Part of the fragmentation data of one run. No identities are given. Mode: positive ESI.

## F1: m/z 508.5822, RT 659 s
203.052:6;
340.399:3;
368.431:3;
506.529:6;
508.582:100

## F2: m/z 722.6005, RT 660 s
117.092:5;
137.108:5;
203.052:19;
438.290:4;
467.310:4;
525.351:7;
719.440:6;
719.535:22;
720.535:16;
722.601:100

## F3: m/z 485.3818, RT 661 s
190.904:2;
203.054:2;
485.383:100

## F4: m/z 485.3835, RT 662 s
80.949:2;
483.372:2;
483.405:2;
485.383:100

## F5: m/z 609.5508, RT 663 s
203.053:20;
310.308:2;
606.690:2;
609.544:100

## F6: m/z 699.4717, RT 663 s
89.061:11;
117.091:14;
190.905:18;
203.053:94;
365.112:22;
447.268:11;
696.503:19;
696.568:11;
697.021:15;
699.478:100

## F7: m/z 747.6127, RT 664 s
710.474:2;
710.717:3;
743.748:4;
743.990:7;
744.243:6;
744.500:3;
744.551:2;
745.584:7;
746.005:3;
747.613:100

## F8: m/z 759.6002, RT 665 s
240.234:4;
721.736:3;
721.990:4;
755.647:3;
756.536:3;
756.643:10;
757.524:6;
757.655:3;
758.008:17;
759.598:100

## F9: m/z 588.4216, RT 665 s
203.055:5;
365.109:10;
558.015:14;
585.470:54;
586.045:7;
586.470:13;
588.427:100

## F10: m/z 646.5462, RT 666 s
133.088:1;
203.051:2;
365.302:8;
366.300:2;
643.511:6;
644.523:3;
644.922:2;
646.549:100

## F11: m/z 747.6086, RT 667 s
374.231:2;
710.987:2;
743.742:2;
744.002:6;
744.246:4;
744.488:6;
745.064:3;
745.580:6;
746.021:4;
747.613:100

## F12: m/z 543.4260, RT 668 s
203.049:7;
543.427:100

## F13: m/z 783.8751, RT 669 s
496.334:7;
780.016:11;
780.275:14;
780.424:41;
780.522:22;
780.643:37;
780.776:7;
781.428:33;
781.656:14;
783.876:100

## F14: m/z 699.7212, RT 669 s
117.091:8;
190.902:5;
203.051:26;
365.103:13;
409.268:8;
418.257:5;
467.324:7;
496.333:6;
696.506:6;
699.719:100

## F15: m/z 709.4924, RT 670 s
190.903:58;
203.054:100;
208.910:13;
409.269:19;
438.793:18;
489.326:16;
496.330:13;
706.521:19;
707.482:15;
709.496:22

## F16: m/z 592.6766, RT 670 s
203.051:4;
365.106:6;
473.852:2;
589.425:4;
590.408:5;
592.680:100

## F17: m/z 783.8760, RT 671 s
780.020:9;
780.272:12;
780.425:22;
780.517:20;
780.643:40;
780.774:13;
781.019:7;
781.429:24;
781.650:25;
783.873:100

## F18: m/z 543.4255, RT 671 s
203.051:9;
205.055:3;
541.432:3;
543.425:100

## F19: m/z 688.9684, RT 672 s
190.900:7;
203.055:11;
333.188:7;
685.443:10;
686.385:7;
686.495:71;
686.924:9;
687.001:100;
688.965:92

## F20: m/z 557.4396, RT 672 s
203.052:3;
554.867:2;
555.463:2;
557.441:100

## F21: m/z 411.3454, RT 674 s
203.055:3;
411.346:100

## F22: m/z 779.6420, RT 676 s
409.267:6;
438.293:6;
467.310:11;
496.334:6;
525.350:7;
554.376:7;
776.565:7;
777.074:6;
777.580:14;
779.643:100

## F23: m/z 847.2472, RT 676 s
257.248:3;
321.283:4;
620.411:3;
621.416:3;
679.445:3;
802.283:3;
805.791:4;
843.563:3;
844.552:3;
847.250:100

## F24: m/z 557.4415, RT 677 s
203.052:3;
554.375:5;
555.450:2;
557.442:100

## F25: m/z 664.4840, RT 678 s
133.084:8;
138.905:5;
203.058:5;
365.106:5;
661.416:6;
661.488:18;
661.972:5;
662.504:40;
662.958:9;
664.483:100

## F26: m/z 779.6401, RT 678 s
409.270:9;
438.287:10;
467.309:11;
496.331:9;
525.352:8;
554.371:8;
776.583:10;
777.064:5;
777.570:18;
779.643:100

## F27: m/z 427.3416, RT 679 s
203.052:9;
425.292:2;
425.360:1;
427.341:100

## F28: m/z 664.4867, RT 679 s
117.093:6;
333.195:5;
383.398:5;
647.652:4;
661.431:4;
661.502:17;
662.419:4;
662.502:39;
662.948:9;
664.486:100

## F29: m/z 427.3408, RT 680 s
80.949:1;
203.052:8;
365.106:1;
387.237:1;
425.289:1;
427.342:100

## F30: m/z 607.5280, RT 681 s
203.053:8;
240.235:1;
351.287:5;
604.416:2;
604.456:2;
604.660:1;
604.920:2;
605.427:3;
607.529:100

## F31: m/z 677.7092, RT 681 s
203.053:16;
402.262:7;
447.303:6;
496.342:6;
674.534:34;
675.509:83;
675.648:11;
675.858:7;
676.042:8;
677.709:100

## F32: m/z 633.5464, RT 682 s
351.292:3;
629.953:5;
630.174:9;
630.362:2;
630.461:11;
630.680:4;
630.972:11;
631.478:40;
631.981:2;
633.545:100

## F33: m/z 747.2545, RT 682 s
177.115:7;
447.298:7;
534.336:6;
584.383:6;
743.492:7;
744.006:6;
744.495:10;
744.550:6;
745.579:23;
747.248:100

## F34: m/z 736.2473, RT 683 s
468.305:10;
584.385:8;
628.422:8;
732.571:14;
732.993:15;
733.242:10;
733.373:8;
733.548:82;
734.552:42;
736.245:100

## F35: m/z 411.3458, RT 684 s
410.475:20;
411.347:100;
411.482:4

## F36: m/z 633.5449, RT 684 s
351.290:3;
629.959:3;
630.179:4;
630.425:4;
630.475:7;
630.684:3;
630.926:1;
630.973:4;
631.481:16;
633.546:100

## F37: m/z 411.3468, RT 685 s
410.473:23;
411.279:3;
411.346:100;
411.476:7

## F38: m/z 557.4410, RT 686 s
135.003:2;
203.053:2;
554.369:2;
555.456:2;
557.442:100

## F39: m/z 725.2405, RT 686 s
721.490:10;
721.730:13;
721.987:17;
722.243:15;
722.542:22;
722.886:11;
723.046:25;
723.554:15;
723.620:29;
725.237:100

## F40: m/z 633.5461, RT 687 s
271.154:1;
351.291:4;
352.286:1;
629.961:1;
630.179:2;
630.469:3;
630.679:1;
630.971:2;
631.479:8;
633.546:100

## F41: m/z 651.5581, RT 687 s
203.057:2;
423.342:2;
648.104:14;
648.439:19;
648.779:11;
649.102:5;
649.236:2;
649.471:7;
649.990:4;
651.556:100

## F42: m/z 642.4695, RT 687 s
333.186:4;
377.214:3;
639.414:4;
639.463:3;
640.406:4;
640.468:3;
640.618:4;
640.932:21;
642.471:100

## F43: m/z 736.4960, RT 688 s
455.293:4;
699.466:6;
699.979:6;
733.295:5;
733.356:5;
733.546:63;
733.893:6;
734.373:6;
734.550:38;
736.497:100

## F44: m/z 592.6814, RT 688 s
203.052:7;
365.103:2;
589.442:6;
589.908:3;
590.404:2;
590.438:2;
592.678:100

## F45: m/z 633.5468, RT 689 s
271.157:1;
351.288:3;
352.290:1;
629.965:1;
630.175:2;
630.469:5;
630.680:1;
630.977:2;
631.480:11;
633.547:100

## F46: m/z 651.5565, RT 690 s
423.346:2;
451.372:4;
648.110:10;
648.449:8;
648.778:9;
649.110:1;
649.229:3;
649.491:5;
649.984:2;
651.558:100

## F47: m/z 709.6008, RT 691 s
203.052:5;
240.231:1;
453.364:2;
689.465:1;
706.494:1;
706.543:2;
707.421:1;
707.491:3;
708.064:2;
709.600:100

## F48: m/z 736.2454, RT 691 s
240.236:4;
467.314:4;
489.332:4;
670.458:4;
699.734:5;
732.533:4;
732.570:6;
733.549:49;
734.545:28;
736.244:100

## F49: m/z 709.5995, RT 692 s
190.903:3;
203.052:4;
453.361:3;
666.955:2;
688.968:1;
689.232:1;
706.518:3;
707.474:2;
707.519:3;
709.600:100

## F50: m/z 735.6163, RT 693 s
117.092:1;
203.054:1;
453.357:2;
518.347:2;
525.353:1;
732.576:6;
732.892:2;
733.050:1;
733.549:21;
735.616:100

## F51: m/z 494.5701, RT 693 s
203.053:1;
242.290:1;
270.317:2;
298.349:3;
318.792:1;
336.809:1;
492.555:9;
494.569:100

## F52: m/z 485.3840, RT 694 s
203.059:2;
483.400:3;
485.384:100

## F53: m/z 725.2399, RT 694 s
438.287:6;
722.262:5;
722.485:12;
722.541:19;
722.678:10;
722.879:8;
723.043:16;
723.530:17;
723.606:7;
725.239:100

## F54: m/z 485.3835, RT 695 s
203.051:1;
445.285:1;
483.408:1;
485.384:100

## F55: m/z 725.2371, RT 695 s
685.461:5;
688.721:5;
721.533:5;
722.480:5;
722.546:9;
722.673:10;
723.047:10;
723.529:8;
723.615:5;
725.237:100

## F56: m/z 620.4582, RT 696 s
393.970:10;
413.980:14;
415.974:13;
455.989:23;
475.999:19;
477.991:35;
540.010:100;
558.017:32;
617.464:20;
620.456:63

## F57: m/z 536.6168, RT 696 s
203.053:15;
282.279:3;
368.425:3;
381.808:3;
426.801:4;
536.617:100

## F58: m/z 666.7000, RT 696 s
409.273:5;
447.291:6;
663.009:9;
663.507:10;
663.997:8;
664.492:11;
666.702:100

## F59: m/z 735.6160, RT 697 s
240.234:1;
450.303:1;
453.355:1;
641.441:1;
731.556:1;
732.570:4;
733.044:1;
733.547:10;
733.696:1;
735.616:100

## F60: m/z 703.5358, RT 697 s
203.053:8;
423.353:5;
699.977:11;
700.225:9;
700.526:10;
700.989:6;
701.035:4;
701.548:15;
702.016:4;
703.535:100

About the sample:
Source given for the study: food metagenome
Instrument: maXis
Extract: ethanol
Method: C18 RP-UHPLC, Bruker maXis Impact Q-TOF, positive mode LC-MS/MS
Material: food and beverage
Data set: Global Foodomics dataset 3500
Tags: food
MassIVE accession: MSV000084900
